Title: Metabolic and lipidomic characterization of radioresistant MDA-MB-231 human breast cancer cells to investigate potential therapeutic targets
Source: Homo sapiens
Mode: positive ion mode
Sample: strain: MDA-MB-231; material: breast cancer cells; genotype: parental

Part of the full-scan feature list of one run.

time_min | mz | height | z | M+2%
0.49 | 750.3 | 1.8e4 | - | -
0.49 | 825.4 | 1.7e4 | 1 | -
0.49 | 836.5 | 1.7e4 | - | -
0.49 | 782.6 | 3.1e4 | - | -
0.49 | 808.9 | 2.4e4 | - | -
0.49 | 1056.8 | 2.3e4 | - | -
0.49 | 795.7 | 2.3e4 | - | -
0.49 | 671.1 | 2.3e4 | - | -
0.49 | 894.5 | 1.7e4 | - | -
0.49 | 1086.4 | 1.7e4 | - | -
0.49 | 597.1 | 1.7e4 | - | -
0.50 | 734.5 | 3.4e4 | - | -
0.50 | 896.1 | 3.4e4 | - | -
0.50 | 746.5 | 3.3e4 | - | -
0.50 | 585.1 | 2.7e4 | 1 | -
0.50 | 595.6 | 2.2e4 | - | -
0.50 | 1055.8 | 1.9e4 | - | -
0.50 | 769.5 | 1.9e4 | - | -
0.50 | 522.3 | 1.8e4 | - | -
0.50 | 600.7 | 1.8e4 | - | -
0.50 | 1071.0 | 1.7e4 | - | -
0.50 | 733.5 | 3.6e4 | - | -
0.50 | 564.1 | 2.8e4 | - | -
0.50 | 577.3 | 2.6e4 | - | -
0.50 | 815.3 | 2.4e4 | - | -
0.50 | 624.9 | 2.3e4 | - | -
0.50 | 794.4 | 2.1e4 | - | -
0.50 | 744.6 | 2.0e4 | - | -
0.50 | 805.8 | 2.0e4 | 1 | -
0.50 | 1037.8 | 1.8e4 | - | -
0.50 | 718.6 | 2.7e4 | 1 | -
0.50 | 770.5 | 2.4e4 | - | -
0.50 | 593.6 | 2.2e4 | - | -
0.50 | 508.7 | 2.0e4 | - | -
0.50 | 591.2 | 1.8e4 | - | -
0.50 | 579.9 | 1.7e4 | - | -
0.50 | 816.3 | 2.6e4 | - | -
0.50 | 834.7 | 2.3e4 | - | -
0.50 | 531.9 | 2.2e4 | - | -
0.50 | 1034.7 | 2.0e4 | - | -
0.50 | 809.8 | 2.0e4 | - | -
0.50 | 1040.1 | 1.9e4 | 1 | -
0.50 | 613.0 | 1.8e4 | - | -
0.50 | 1035.5 | 2.5e4 | 1 | -
0.50 | 735.5 | 2.1e4 | - | -
0.51 | 748.4 | 2.4e4 | - | -
0.51 | 579.4 | 2.3e4 | - | -
0.51 | 685.2 | 2.2e4 | - | -
0.51 | 824.6 | 1.8e4 | - | -
0.51 | 703.5 | 2.2e4 | - | -
0.51 | 776.2 | 2.1e4 | - | -
0.51 | 626.1 | 1.8e4 | - | -
0.51 | 626.1 | 1.8e4 | - | -
0.51 | 625.7 | 1.8e4 | - | -
0.51 | 1038.0 | 1.7e4 | - | -
0.51 | 1042.5 | 1.7e4 | - | -
0.51 | 706.5 | 3.5e4 | 1 | -
0.51 | 817.1 | 3.3e4 | - | -
0.51 | 812.4 | 1.9e4 | - | -
0.51 | 1043.6 | 1.8e4 | - | -
0.51 | 1100.1 | 1.8e4 | - | -
0.51 | 794.8 | 1.7e4 | - | -
0.51 | 800.1 | 3.4e4 | - | -
0.51 | 774.8 | 3.2e4 | - | -
0.51 | 796.8 | 2.5e4 | - | -
0.51 | 1169.5 | 2.1e4 | - | -
0.51 | 600.5 | 2.0e4 | - | -
0.51 | 1040.3 | 1.9e4 | - | -
0.51 | 824.1 | 1.9e4 | - | -
0.51 | 622.9 | 1.8e4 | - | -
0.52 | 718.5 | 3.3e4 | - | -
0.52 | 985.3 | 2.6e4 | - | -
0.52 | 687.4 | 2.0e4 | - | -
0.52 | 537.3 | 2.0e4 | - | -
0.52 | 838.6 | 1.8e4 | - | -
0.52 | 810.7 | 2.6e4 | - | -
0.52 | 684.1 | 2.2e4 | - | -
0.52 | 592.2 | 2.0e4 | - | -
0.52 | 806.4 | 2.0e4 | - | -
0.52 | 846.9 | 1.7e4 | - | -
0.52 | 680.0 | 1.7e4 | - | -
0.52 | 719.8 | 2.1e4 | - | -
0.52 | 564.3 | 3.1e4 | - | -
0.52 | 721.4 | 2.8e4 | - | -
0.52 | 612.1 | 2.4e4 | - | -
0.52 | 685.5 | 2.3e4 | - | -
0.52 | 747.0 | 2.1e4 | - | -
0.52 | 627.5 | 2.0e4 | - | -
0.52 | 791.0 | 1.9e4 | - | -
0.52 | 480.6 | 1.8e4 | - | -
0.52 | 614.9 | 1.8e4 | - | -
0.52 | 795.3 | 1.7e4 | - | -
0.52 | 594.4 | 3.7e4 | - | -
0.52 | 1009.5 | 3.5e4 | - | -
0.52 | 1168.7 | 2.9e4 | - | -
0.52 | 507.3 | 2.6e4 | - | -
0.52 | 834.1 | 2.3e4 | - | -
0.52 | 772.5 | 2.1e4 | - | -
0.52 | 843.1 | 1.9e4 | - | -
0.52 | 843.8 | 1.8e4 | - | -
